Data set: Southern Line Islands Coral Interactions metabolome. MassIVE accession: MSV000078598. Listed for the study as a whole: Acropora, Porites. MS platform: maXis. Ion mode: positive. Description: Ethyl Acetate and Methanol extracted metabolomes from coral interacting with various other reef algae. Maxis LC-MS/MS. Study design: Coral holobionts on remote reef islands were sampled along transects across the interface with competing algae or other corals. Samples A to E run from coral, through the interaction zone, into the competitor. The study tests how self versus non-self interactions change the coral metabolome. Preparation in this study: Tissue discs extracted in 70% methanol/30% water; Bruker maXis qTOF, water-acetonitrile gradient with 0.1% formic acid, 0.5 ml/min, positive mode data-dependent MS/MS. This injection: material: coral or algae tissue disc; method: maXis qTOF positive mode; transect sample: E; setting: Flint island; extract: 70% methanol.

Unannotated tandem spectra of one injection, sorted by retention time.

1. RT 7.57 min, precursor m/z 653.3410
#1 125.062:369
#2 147.117:336
#3 157.106:428
#4 166.113:327
#5 171.867:369
#6 233.097:395
#7 239.929:361
#8 263.117:353
#9 276.189:386
#10 280.116:336
#11 285.891:353
#12 310.042:411
#13 320.681:369
#14 323.113:344
#15 343.226:353
#16 351.229:361
#17 375.183:437
#18 384.173:344
#19 402.859:395
#20 477.183:428
#21 478.217:369
#22 525.444:361
#23 543.513:361
#24 549.182:386
#25 550.132:453
#26 550.181:571
#27 554.196:504
#28 562.275:520
#29 568.175:336
#30 570.184:336
#31 575.316:369
#32 606.297:353
#33 609.361:344
#34 611.186:361
#35 637.314:395
#36 653.347:999

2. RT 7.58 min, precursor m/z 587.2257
#1 90.979:114
#2 189.128:120
#3 201.123:105
#4 265.106:111
#5 265.151:128
#6 291.111:128
#7 295.077:120
#8 304.304:111
#9 305.173:122
#10 305.281:117
#11 310.179:140
#12 319.168:105
#13 321.112:114
#14 323.156:125
#15 323.209:120
#16 325.202:111
#17 332.148:148
#18 350.845:137
#19 356.133:131
#20 374.299:154
#21 375.322:120
#22 383.183:111
#23 399.228:111
#24 411.251:137
#25 415.103:105
#26 437.780:151
#27 483.202:213
#28 523.566:111
#29 527.201:165
#30 528.206:125
#31 536.294:151
#32 543.234:288
#33 544.234:145
#34 559.221:111
#35 566.322:117
#36 587.227:999

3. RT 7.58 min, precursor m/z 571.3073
#1 138.063:364
#2 147.014:601
#3 161.100:339
#4 165.026:999
#5 204.955:390
#6 210.116:483
#7 222.927:330
#8 226.972:339
#9 231.211:356
#10 245.002:432
#11 269.123:330
#12 291.131:347
#13 302.152:423
#14 309.219:372
#15 317.662:372
#16 321.205:440
#17 326.125:372
#18 339.207:305
#19 341.184:804
#20 349.188:432
#21 359.208:347
#22 365.729:313
#23 374.301:339
#24 403.264:305
#25 404.799:381
#26 417.718:322
#27 424.236:347
#28 451.999:356
#29 463.243:390
#30 467.266:372
#31 467.339:347
#32 503.001:305
#33 509.288:305
#34 515.387:305
#35 518.292:322
#36 569.443:423

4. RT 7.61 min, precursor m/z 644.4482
#1 140.084:243
#2 185.012:283
#3 251.067:290
#4 278.187:250
#5 286.087:270
#6 288.932:263
#7 289.243:277
#8 293.149:250
#9 296.149:250
#10 303.160:310
#11 313.201:331
#12 325.188:310
#13 336.322:257
#14 374.313:263
#15 375.299:257
#16 376.311:358
#17 385.153:270
#18 392.220:263
#19 403.207:257
#20 445.258:283
#21 445.871:277
#22 486.305:250
#23 493.251:351
#24 506.897:243
#25 518.519:304
#26 524.428:250
#27 551.159:250
#28 572.449:277
#29 579.542:270
#30 581.441:257
#31 583.324:250
#32 589.667:385
#33 611.351:283
#34 618.206:243
#35 625.278:331
#36 644.451:999

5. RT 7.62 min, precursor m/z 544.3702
#1 104.106:257
#2 109.004:98
#3 124.077:95
#4 130.113:86
#5 135.079:120
#6 146.980:252
#7 149.132:95
#8 179.150:91
#9 181.153:98
#10 204.013:95
#11 205.043:120
#12 215.151:104
#13 231.002:86
#14 235.141:84
#15 239.116:104
#16 263.075:100
#17 269.160:84
#18 280.123:91
#19 331.210:102
#20 333.205:89
#21 335.202:84
#22 356.697:127
#23 375.327:114
#24 413.948:86
#25 466.229:95
#26 466.273:102
#27 470.257:93
#28 485.301:999
#29 486.121:116
#30 486.304:229
#31 487.300:148
#32 488.315:95
#33 505.339:89
#34 541.822:116
#35 542.341:166
#36 544.368:200

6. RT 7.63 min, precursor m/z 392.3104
#1 54.040:461
#2 57.966:316
#3 95.093:393
#4 98.984:333
#5 123.049:316
#6 129.073:307
#7 139.169:299
#8 141.002:333
#9 141.018:538
#10 146.100:359
#11 147.095:393
#12 150.090:376
#13 151.960:307
#14 155.008:341
#15 178.086:367
#16 178.115:316
#17 201.157:401
#18 202.028:290
#19 235.122:324
#20 247.147:316
#21 249.113:350
#22 251.102:367
#23 262.177:999
#24 267.171:299
#25 268.125:333
#26 271.217:290
#27 275.036:393
#28 276.197:965
#29 277.200:427
#30 284.877:444
#31 285.177:410
#32 290.172:367
#33 317.173:290
#34 332.315:376
#35 333.281:359
#36 389.259:350

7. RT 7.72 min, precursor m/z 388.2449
#1 51.944:375
#2 95.050:320
#3 97.012:304
#4 121.063:304
#5 122.101:320
#6 123.079:445
#7 132.082:343
#8 147.013:328
#9 148.113:624
#10 155.085:367
#11 163.006:304
#12 167.118:320
#13 176.106:531
#14 183.117:398
#15 194.118:351
#16 205.057:297
#17 209.044:359
#18 212.131:304
#19 222.138:320
#20 222.978:297
#21 233.095:390
#22 247.128:328
#23 260.059:343
#24 263.204:328
#25 276.127:359
#26 296.019:320
#27 312.188:500
#28 312.334:468
#29 327.201:328
#30 331.188:320
#31 340.786:320
#32 341.178:999
#33 359.174:539
#34 359.261:304
#35 368.154:304
#36 388.241:304

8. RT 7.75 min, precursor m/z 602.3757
#1 104.112:358
#2 105.079:304
#3 110.093:233
#4 111.044:212
#5 124.073:255
#6 129.107:223
#7 156.102:348
#8 174.111:261
#9 196.095:885
#10 239.134:206
#11 248.090:288
#12 252.166:250
#13 259.821:239
#14 260.226:195
#15 280.089:212
#16 287.189:223
#17 290.182:233
#18 309.678:212
#19 318.156:250
#20 335.180:223
#21 342.198:244
#22 348.200:201
#23 370.970:201
#24 374.300:326
#25 429.281:212
#26 432.359:233
#27 473.291:282
#28 485.296:195
#29 529.319:310
#30 543.444:266
#31 556.354:195
#32 557.328:233
#33 563.427:201
#34 586.467:206
#35 600.304:223
#36 602.381:999

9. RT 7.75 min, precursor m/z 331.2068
#1 109.102:451
#2 110.018:516
#3 112.986:430
#4 136.933:999
#5 144.089:559
#6 147.018:408
#7 147.083:559
#8 149.023:548
#9 149.096:440
#10 153.059:591
#11 162.204:354
#12 169.107:440
#13 174.116:483
#14 177.123:322
#15 181.051:419
#16 208.085:387
#17 212.985:505
#18 216.930:344
#19 219.084:354
#20 229.914:398
#21 236.987:365
#22 242.144:398
#23 245.155:419
#24 246.147:322
#25 248.030:408
#26 256.008:322
#27 267.174:494
#28 274.175:365
#29 282.035:398
#30 286.188:398
#31 292.026:956
#32 311.242:376
#33 312.318:354
#34 314.026:344
#35 328.055:462
#36 331.212:913

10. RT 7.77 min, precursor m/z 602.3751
#1 71.086:186
#2 109.106:246
#3 125.061:205
#4 133.983:283
#5 156.105:274
#6 178.086:311
#7 196.096:999
#8 197.096:260
#9 203.011:186
#10 207.152:181
#11 218.081:181
#12 231.181:186
#13 240.960:195
#14 277.153:209
#15 280.150:214
#16 293.139:232
#17 313.209:256
#18 316.684:297
#19 334.288:181
#20 363.176:190
#21 363.734:195
#22 377.281:186
#23 399.320:209
#24 416.179:214
#25 443.259:186
#26 448.285:270
#27 454.253:214
#28 468.248:190
#29 471.298:223
#30 473.799:190
#31 499.072:251
#32 536.305:214
#33 559.066:195
#34 599.315:251
#35 599.393:358
#36 602.376:837

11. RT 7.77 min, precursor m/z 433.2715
#1 94.071:544
#2 134.072:999
#3 134.981:573
#4 139.014:852
#5 157.022:617
#6 158.968:676
#7 169.027:529
#8 169.105:632
#9 189.060:500
#10 205.012:941
#11 211.069:617
#12 231.147:705
#13 234.153:632
#14 251.093:529
#15 265.064:544
#16 271.126:603
#17 273.125:647
#18 279.194:749
#19 315.213:514
#20 319.183:588
#21 319.314:573
#22 328.156:514
#23 330.146:647
#24 334.827:514
#25 337.261:779
#26 339.269:603
#27 366.061:573
#28 371.285:500
#29 373.228:617
#30 375.250:647
#31 403.283:500
#32 426.207:603
#33 427.247:632
#34 431.189:544
#35 431.248:617
#36 431.308:764

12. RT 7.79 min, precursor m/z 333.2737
#1 98.974:204
#2 109.099:214
#3 115.004:154
#4 119.085:179
#5 136.932:383
#6 146.982:179
#7 147.112:149
#8 151.146:224
#9 159.116:229
#10 165.096:204
#11 166.994:144
#12 181.102:259
#13 187.064:159
#14 189.035:174
#15 193.106:164
#16 197.006:179
#17 213.074:179
#18 214.089:199
#19 220.063:214
#20 223.073:169
#21 224.067:219
#22 224.128:999
#23 237.103:184
#24 237.134:219
#25 247.137:204
#26 250.934:189
#27 270.028:189
#28 273.161:164
#29 275.121:179
#30 286.171:174
#31 287.212:184
#32 288.215:159
#33 303.014:174
#34 311.186:174
#35 317.176:293
#36 331.143:253

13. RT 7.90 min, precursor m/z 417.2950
#1 112.990:383
#2 121.100:504
#3 136.929:999
#4 137.097:353
#5 141.123:444
#6 153.054:504
#7 175.084:414
#8 175.155:434
#9 185.107:404
#10 186.024:444
#11 194.978:404
#12 199.150:626
#13 207.138:424
#14 231.214:404
#15 233.155:585
#16 245.183:363
#17 250.179:404
#18 275.274:515
#19 282.908:424
#20 287.209:424
#21 289.081:454
#22 301.129:424
#23 327.208:444
#24 331.224:646
#25 333.179:353
#26 333.241:414
#27 344.196:494
#28 353.199:404
#29 359.209:454
#30 368.220:373
#31 369.208:394
#32 389.199:424
#33 399.225:454
#34 401.283:404
#35 415.201:565
#36 415.228:504

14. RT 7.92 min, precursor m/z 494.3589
#1 101.062:154
#2 123.117:304
#3 135.113:158
#4 151.142:188
#5 155.010:150
#6 157.099:150
#7 168.080:199
#8 168.962:165
#9 180.091:161
#10 185.081:161
#11 192.074:165
#12 231.026:207
#13 237.115:176
#14 237.147:154
#15 250.194:161
#16 258.063:158
#17 265.103:267
#18 297.273:180
#19 301.156:173
#20 309.129:165
#21 321.120:158
#22 322.349:999
#23 323.353:240
#24 324.377:210
#25 325.342:161
#26 340.357:387
#27 343.195:297
#28 361.195:154
#29 362.039:203
#30 368.215:169
#31 413.323:237
#32 415.265:158
#33 417.238:180
#34 449.227:274
#35 450.250:165
#36 492.265:161

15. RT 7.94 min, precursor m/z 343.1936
#1 105.030:250
#2 105.073:380
#3 107.047:280
#4 109.066:291
#5 109.101:291
#6 119.015:232
#7 123.081:268
#8 130.999:244
#9 131.086:523
#10 133.032:274
#11 133.085:327
#12 139.007:268
#13 165.129:262
#14 166.028:268
#15 171.085:244
#16 173.101:380
#17 178.130:274
#18 179.035:250
#19 179.992:238
#20 189.046:274
#21 193.056:297
#22 193.090:268
#23 201.157:244
#24 204.126:274
#25 205.054:274
#26 208.009:333
#27 209.049:256
#28 210.012:262
#29 220.110:244
#30 220.169:244
#31 229.080:357
#32 245.085:285
#33 246.131:250
#34 257.127:244
#35 287.175:256
#36 343.193:999

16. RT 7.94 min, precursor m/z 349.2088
#1 98.863:354
#2 109.101:364
#3 113.024:562
#4 121.080:385
#5 121.100:468
#6 123.042:427
#7 137.047:520
#8 155.062:406
#9 159.118:468
#10 161.133:500
#11 167.012:448
#12 174.983:416
#13 175.152:406
#14 179.150:999
#15 180.150:479
#16 188.002:385
#17 195.028:427
#18 200.080:458
#19 201.123:416
#20 203.021:458
#21 219.169:437
#22 220.069:354
#23 221.112:375
#24 229.205:375
#25 235.085:395
#26 237.073:406
#27 241.114:406
#28 249.144:437
#29 290.174:416
#30 293.137:375
#31 293.220:583
#32 294.220:416
#33 298.035:562
#34 331.173:468
#35 347.236:437
#36 347.335:364

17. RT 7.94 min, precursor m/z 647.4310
#1 112.088:84
#2 131.072:72
#3 140.079:48
#4 145.134:68
#5 205.057:78
#6 244.090:66
#7 275.178:74
#8 304.151:50
#9 324.151:75
#10 325.227:51
#11 327.212:154
#12 343.195:999
#13 344.196:177
#14 345.203:55
#15 346.208:83
#16 347.203:55
#17 354.268:59
#18 359.163:83
#19 361.206:157
#20 362.206:106
#21 365.299:70
#22 380.080:60
#23 403.198:59
#24 403.286:55
#25 405.183:51
#26 444.317:62
#27 445.326:54
#28 461.193:50
#29 461.249:50
#30 477.370:52
#31 495.330:59
#32 497.263:51
#33 506.847:60
#34 509.368:52
#35 587.438:52
#36 613.399:68

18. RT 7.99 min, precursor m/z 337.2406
#1 105.067:367
#2 107.094:301
#3 108.089:360
#4 109.064:367
#5 109.964:301
#6 113.055:331
#7 115.019:441
#8 120.890:301
#9 121.103:345
#10 135.085:661
#11 165.150:360
#12 171.095:382
#13 173.088:433
#14 200.148:323
#15 201.041:375
#16 211.072:345
#17 217.170:419
#18 219.163:323
#19 224.129:904
#20 225.132:389
#21 227.131:316
#22 233.154:389
#23 235.152:382
#24 276.129:345
#25 277.162:389
#26 281.103:323
#27 295.191:999
#28 296.194:301
#29 299.132:375
#30 300.180:360
#31 307.133:345
#32 313.210:911
#33 314.207:301
#34 315.215:360
#35 332.216:566
#36 335.215:367

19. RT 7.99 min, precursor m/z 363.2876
#1 104.971:240
#2 105.972:235
#3 109.067:201
#4 109.104:215
#5 119.082:196
#6 122.978:206
#7 123.079:593
#8 123.123:206
#9 130.076:206
#10 135.076:313
#11 143.089:235
#12 154.961:191
#13 160.117:230
#14 161.095:245
#15 161.136:220
#16 163.148:245
#17 167.012:191
#18 175.154:196
#19 179.145:999
#20 181.145:196
#21 187.004:206
#22 203.033:191
#23 203.172:289
#24 211.028:206
#25 223.861:196
#26 239.845:191
#27 247.100:215
#28 249.112:240
#29 252.893:230
#30 275.201:201
#31 289.209:407
#32 303.198:220
#33 315.233:220
#34 332.289:215
#35 333.186:289
#36 361.246:490

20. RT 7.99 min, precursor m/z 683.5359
#1 135.120:247
#2 138.065:188
#3 187.198:155
#4 227.128:242
#5 267.138:163
#6 276.232:155
#7 291.023:192
#8 294.179:155
#9 316.896:163
#10 322.122:209
#11 344.207:155
#12 349.212:155
#13 351.233:422
#14 351.292:192
#15 353.263:999
#16 354.271:385
#17 356.234:192
#18 358.235:188
#19 363.278:242
#20 371.257:209
#21 383.156:293
#22 385.261:180
#23 395.193:196
#24 403.292:163
#25 416.222:167
#26 419.306:159
#27 420.285:176
#28 420.317:176
#29 461.347:176
#30 464.387:180
#31 505.423:167
#32 512.828:196
#33 639.416:159
#34 665.592:176
#35 681.164:188
#36 681.535:163

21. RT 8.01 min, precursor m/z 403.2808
#1 107.084:400
#2 121.100:509
#3 123.123:559
#4 131.090:370
#5 137.066:460
#6 137.136:380
#7 141.070:410
#8 143.084:390
#9 153.019:410
#10 163.031:390
#11 187.149:380
#12 191.065:400
#13 193.023:609
#14 193.093:460
#15 194.053:430
#16 202.135:509
#17 203.183:430
#18 209.193:549
#19 210.979:529
#20 222.051:390
#21 243.987:420
#22 261.138:440
#23 290.147:410
#24 295.130:470
#25 307.214:500
#26 313.201:380
#27 319.193:410
#28 323.223:450
#29 337.205:400
#30 343.193:569
#31 345.175:420
#32 348.155:410
#33 401.264:739
#34 401.276:400
#35 401.306:380
#36 403.279:999

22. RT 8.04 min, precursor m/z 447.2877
#1 111.041:183
#2 122.978:220
#3 123.050:211
#4 151.073:211
#5 153.054:179
#6 163.072:192
#7 165.099:170
#8 177.162:202
#9 181.105:192
#10 184.076:234
#11 199.057:188
#12 207.083:165
#13 211.147:197
#14 223.093:170
#15 233.763:202
#16 243.003:211
#17 261.122:179
#18 263.097:206
#19 277.218:179
#20 286.946:307
#21 300.128:183
#22 314.290:183
#23 343.174:202
#24 344.198:179
#25 373.166:197
#26 387.198:312
#27 388.154:183
#28 389.317:206
#29 391.235:202
#30 399.176:252
#31 401.262:188
#32 432.306:192
#33 445.279:243
#34 445.324:829
#35 445.359:252
#36 447.290:999

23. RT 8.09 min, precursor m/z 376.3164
#1 91.053:468
#2 98.986:562
#3 105.067:437
#4 107.088:448
#5 129.075:395
#6 132.059:614
#7 135.007:552
#8 137.104:406
#9 139.111:395
#10 150.946:385
#11 159.121:448
#12 168.957:416
#13 181.017:416
#14 186.094:437
#15 186.964:375
#16 210.087:385
#17 212.072:666
#18 215.017:416
#19 220.894:395
#20 223.064:406
#21 233.143:427
#22 247.135:448
#23 249.085:448
#24 249.107:448
#25 249.141:385
#26 253.071:427
#27 263.155:520
#28 263.167:375
#29 279.125:375
#30 287.115:448
#31 314.178:468
#32 317.170:416
#33 319.197:385
#34 327.219:406
#35 374.217:375
#36 376.320:999

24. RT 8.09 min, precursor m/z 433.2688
#1 83.001:566
#2 93.955:433
#3 106.073:488
#4 131.086:422
#5 134.982:733
#6 165.194:544
#7 167.033:466
#8 167.072:455
#9 169.030:444
#10 174.142:511
#11 187.021:566
#12 191.011:466
#13 197.068:455
#14 213.037:500
#15 218.069:411
#16 226.116:466
#17 235.122:566
#18 249.193:444
#19 275.127:644
#20 327.180:444
#21 329.203:655
#22 330.898:411
#23 335.250:599
#24 339.284:655
#25 343.197:500
#26 344.190:522
#27 345.208:422
#28 348.668:455
#29 361.208:500
#30 388.281:433
#31 389.136:577
#32 414.382:466
#33 429.962:488
#34 431.255:788
#35 431.341:577
#36 433.270:999

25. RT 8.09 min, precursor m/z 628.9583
#1 143.066:235
#2 149.101:226
#3 162.085:226
#4 163.161:322
#5 172.110:221
#6 173.096:230
#7 181.123:221
#8 205.200:226
#9 209.151:221
#10 215.102:221
#11 221.163:283
#12 242.929:250
#13 250.138:221
#14 289.186:221
#15 305.254:394
#16 307.204:269
#17 327.223:999
#18 328.220:250
#19 335.713:298
#20 343.197:836
#21 344.190:389
#22 344.219:245
#23 345.202:283
#24 349.209:413
#25 352.742:240
#26 361.202:572
#27 389.203:279
#28 403.251:221
#29 404.275:259
#30 405.252:226
#31 424.233:230
#32 432.202:245
#33 535.333:226
#34 553.314:230
#35 611.473:221
#36 627.425:341

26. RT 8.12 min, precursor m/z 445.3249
#1 109.099:587
#2 111.041:587
#3 111.088:745
#4 112.996:587
#5 131.000:602
#6 139.160:523
#7 150.944:793
#8 157.099:602
#9 168.939:809
#10 182.116:666
#11 183.057:523
#12 193.120:777
#13 195.100:602
#14 206.105:872
#15 230.125:507
#16 235.113:999
#17 259.026:698
#18 288.161:602
#19 293.071:539
#20 302.270:523
#21 311.190:539
#22 341.238:523
#23 343.219:682
#24 356.261:983
#25 361.316:745
#26 370.242:507
#27 375.238:602
#28 376.233:793
#29 381.086:507
#30 389.254:698
#31 389.301:951
#32 398.179:571
#33 401.167:666
#34 429.264:666
#35 431.315:729
#36 443.358:714

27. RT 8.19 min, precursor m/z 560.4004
#1 104.107:326
#2 135.046:96
#3 146.984:142
#4 154.935:94
#5 178.058:139
#6 204.957:106
#7 211.134:101
#8 229.138:99
#9 243.176:157
#10 288.924:101
#11 291.158:124
#12 294.167:142
#13 295.039:121
#14 338.246:96
#15 347.215:126
#16 369.217:99
#17 391.282:111
#18 407.288:106
#19 421.235:96
#20 457.304:109
#21 459.317:104
#22 460.337:114
#23 470.712:104
#24 480.247:104
#25 487.145:116
#26 494.248:114
#27 497.266:129
#28 501.327:999
#29 502.333:154
#30 503.338:129
#31 504.339:106
#32 507.316:126
#33 515.286:106
#34 557.334:104
#35 557.382:185
#36 560.400:167

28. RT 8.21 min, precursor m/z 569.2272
#1 99.077:560
#2 104.106:560
#3 107.973:757
#4 125.137:787
#5 174.102:711
#6 183.140:545
#7 184.079:620
#8 216.129:681
#9 223.120:575
#10 237.005:545
#11 249.150:545
#12 267.929:620
#13 274.959:590
#14 279.147:590
#15 300.917:560
#16 353.724:848
#17 370.394:696
#18 375.225:545
#19 409.218:590
#20 413.157:681
#21 421.166:696
#22 421.198:575
#23 424.854:999
#24 436.298:560
#25 445.278:590
#26 447.300:590
#27 483.292:636
#28 485.176:620
#29 490.764:530
#30 504.348:590
#31 518.703:530
#32 529.314:757
#33 551.181:530
#34 567.273:530
#35 567.323:726
#36 569.230:939

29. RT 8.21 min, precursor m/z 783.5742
#1 133.083:59
#2 161.055:64
#3 164.919:80
#4 211.094:62
#5 283.145:70
#6 288.914:64
#7 300.003:56
#8 326.858:64
#9 339.291:59
#10 347.252:56
#11 350.203:69
#12 369.235:64
#13 375.252:65
#14 380.192:61
#15 385.273:165
#16 393.343:75
#17 394.311:62
#18 402.320:58
#19 403.283:999
#20 404.282:344
#21 405.151:56
#22 405.190:65
#23 405.293:86
#24 429.333:65
#25 431.340:62
#26 432.366:59
#27 433.264:59
#28 447.231:111
#29 455.237:112
#30 455.265:92
#31 469.220:76
#32 485.351:62
#33 503.258:61
#34 553.259:61
#35 554.283:61
#36 781.563:56

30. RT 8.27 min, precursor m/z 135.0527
#1 97.002:494
#2 106.063:852
#3 107.072:463
#4 108.079:116
#5 120.081:568
#6 121.072:315
#7 121.091:999
#8 122.015:147
#9 122.094:515
#10 132.068:473

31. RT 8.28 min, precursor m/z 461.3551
#1 105.070:568
#2 125.132:463
#3 147.081:421
#4 155.109:358
#5 161.133:368
#6 173.130:368
#7 197.019:358
#8 197.065:442
#9 211.199:431
#10 247.119:494
#11 266.105:368
#12 281.153:368
#13 293.139:389
#14 323.231:410
#15 335.173:379
#16 351.231:379
#17 356.211:400
#18 371.284:389
#19 372.221:421
#20 373.339:673
#21 378.135:389
#22 378.243:494
#23 391.172:400
#24 401.294:484
#25 404.274:400
#26 405.299:410
#27 418.255:421
#28 419.257:368
#29 441.334:620
#30 451.250:641
#31 458.335:526
#32 459.204:431
#33 459.267:558
#34 459.295:452
#35 459.345:799
#36 461.357:999

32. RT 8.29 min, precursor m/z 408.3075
#1 98.095:190
#2 107.088:155
#3 113.000:999
#4 120.090:198
#5 122.057:177
#6 123.079:185
#7 124.086:155
#8 135.116:159
#9 136.073:181
#10 139.117:228
#11 148.111:207
#12 150.082:306
#13 150.107:241
#14 164.989:155
#15 165.106:151
#16 169.024:258
#17 178.119:375
#18 184.066:177
#19 202.126:280
#20 203.092:172
#21 203.112:245
#22 206.152:495
#23 217.000:185
#24 219.101:155
#25 235.125:159
#26 241.111:151
#27 250.183:512
#28 267.187:151
#29 293.169:164
#30 305.211:168
#31 315.212:198
#32 327.240:207
#33 343.193:155
#34 349.204:194
#35 354.205:151
#36 405.355:155

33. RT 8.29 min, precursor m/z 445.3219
#1 108.089:295
#2 116.991:336
#3 150.069:393
#4 165.091:279
#5 168.960:287
#6 188.089:467
#7 191.018:279
#8 211.095:352
#9 229.010:328
#10 230.135:426
#11 235.125:311
#12 237.082:377
#13 240.144:377
#14 242.113:459
#15 250.188:279
#16 259.090:319
#17 277.106:410
#18 290.178:352
#19 292.155:279
#20 298.200:442
#21 303.045:328
#22 337.256:319
#23 345.205:328
#24 359.254:287
#25 360.291:450
#26 365.265:336
#27 370.824:279
#28 374.101:360
#29 374.270:311
#30 375.210:295
#31 375.330:311
#32 391.215:418
#33 396.235:311
#34 428.267:287
#35 443.309:770
#36 445.327:999

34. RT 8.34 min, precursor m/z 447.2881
#1 97.063:908
#2 107.049:891
#3 123.042:654
#4 135.053:727
#5 155.102:872
#6 172.954:891
#7 186.945:872
#8 191.145:763
#9 205.143:836
#10 212.094:672
#11 214.941:654
#12 255.117:708
#13 268.154:836
#14 276.189:926
#15 279.230:999
#16 289.131:690
#17 299.181:836
#18 303.184:745
#19 313.208:799
#20 317.215:872
#21 339.290:672
#22 345.238:727
#23 345.268:745
#24 346.182:745
#25 387.144:672
#26 387.194:854
#27 387.222:672
#28 389.167:763
#29 389.245:708
#30 391.318:690
#31 402.028:708
#32 409.175:836
#33 413.296:690
#34 427.197:727
#35 444.309:708
#36 445.262:963

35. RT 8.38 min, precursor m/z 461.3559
#1 104.106:243
#2 109.064:232
#3 113.072:237
#4 123.004:260
#5 164.057:243
#6 192.145:304
#7 194.095:237
#8 195.059:232
#9 195.140:320
#10 197.020:243
#11 209.078:276
#12 217.020:232
#13 237.137:281
#14 245.080:248
#15 260.755:232
#16 284.131:265
#17 329.158:232
#18 351.184:248
#19 373.343:497
#20 387.288:254
#21 389.238:403
#22 399.279:243
#23 401.300:403
#24 403.230:254
#25 403.286:375
#26 418.789:243
#27 443.347:850
#28 444.361:464
#29 457.333:281
#30 458.334:254
#31 459.232:342
#32 459.274:304
#33 459.308:342
#34 459.348:353
#35 459.391:248
#36 461.357:999

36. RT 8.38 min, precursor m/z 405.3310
#1 112.998:439
#2 123.044:692
#3 131.004:505
#4 136.076:417
#5 147.049:483
#6 151.007:439
#7 151.093:845
#8 164.109:472
#9 166.077:472
#10 178.101:417
#11 179.123:538
#12 195.009:648
#13 206.153:878
#14 215.174:461
#15 220.178:615
#16 229.058:428
#17 239.137:494
#18 248.165:450
#19 249.147:450
#20 250.197:428
#21 260.171:461
#22 279.215:779
#23 281.199:450
#24 291.118:450
#25 297.228:439
#26 323.234:450
#27 331.218:758
#28 334.233:483
#29 335.209:428
#30 340.053:450
#31 345.275:450
#32 350.206:516
#33 368.242:483
#34 388.280:439
#35 403.274:626
#36 405.335:999

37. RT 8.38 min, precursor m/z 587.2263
#1 130.119:157
#2 165.088:165
#3 169.084:157
#4 175.136:165
#5 251.162:146
#6 259.173:146
#7 261.103:172
#8 279.077:154
#9 291.152:146
#10 293.220:154
#11 307.144:183
#12 313.205:245
#13 317.141:161
#14 329.257:183
#15 347.290:150
#16 373.262:150
#17 377.265:146
#18 415.281:194
#19 419.359:183
#20 447.284:146
#21 470.222:172
#22 484.223:154
#23 513.216:146
#24 518.387:194
#25 527.207:157
#26 527.399:157
#27 529.406:146
#28 530.461:150
#29 532.338:165
#30 541.321:168
#31 545.255:150
#32 584.478:168
#33 585.142:161
#34 585.391:165
#35 585.439:179
#36 587.230:999

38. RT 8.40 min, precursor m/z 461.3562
#1 108.848:294
#2 136.954:228
#3 140.997:216
#4 157.016:216
#5 165.124:255
#6 176.141:239
#7 193.083:228
#8 219.131:266
#9 221.109:250
#10 223.067:233
#11 224.049:216
#12 234.152:222
#13 239.168:250
#14 247.197:228
#15 253.115:239
#16 255.088:233
#17 284.262:300
#18 313.236:283
#19 315.067:266
#20 320.179:222
#21 329.218:239
#22 331.214:244
#23 333.270:222
#24 347.220:222
#25 352.196:294
#26 353.239:228
#27 375.307:255
#28 399.358:266
#29 401.289:422
#30 404.190:244
#31 414.320:250
#32 439.306:305
#33 444.888:278
#34 446.313:239
#35 459.347:455
#36 461.355:999

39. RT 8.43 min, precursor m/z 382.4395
#1 97.061:195
#2 107.088:191
#3 110.104:222
#4 120.079:169
#5 125.092:178
#6 137.092:218
#7 138.049:209
#8 151.078:151
#9 155.104:146
#10 179.186:155
#11 187.146:209
#12 188.111:146
#13 203.024:173
#14 209.113:200
#15 211.155:142
#16 218.101:240
#17 220.148:178
#18 244.133:173
#19 267.086:182
#20 272.845:151
#21 295.202:155
#22 296.210:142
#23 297.230:258
#24 302.165:178
#25 303.104:146
#26 313.162:151
#27 313.207:391
#28 315.205:164
#29 319.274:182
#30 331.219:186
#31 332.209:155
#32 333.207:160
#33 333.251:146
#34 339.258:173
#35 346.234:186
#36 382.438:999

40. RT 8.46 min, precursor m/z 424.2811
#1 113.001:318
#2 121.063:280
#3 121.101:203
#4 137.068:203
#5 148.113:236
#6 153.056:230
#7 155.010:412
#8 163.110:214
#9 169.027:203
#10 174.092:280
#11 176.100:236
#12 193.117:225
#13 203.075:291
#14 204.109:225
#15 210.150:318
#16 214.885:214
#17 237.168:291
#18 239.137:203
#19 249.144:203
#20 267.132:241
#21 269.212:209
#22 281.179:258
#23 295.195:489
#24 306.251:252
#25 312.775:214
#26 313.202:900
#27 314.209:220
#28 317.194:230
#29 324.294:241
#30 331.218:999
#31 332.214:412
#32 341.686:230
#33 365.189:203
#34 376.194:252
#35 393.209:247
#36 422.340:225
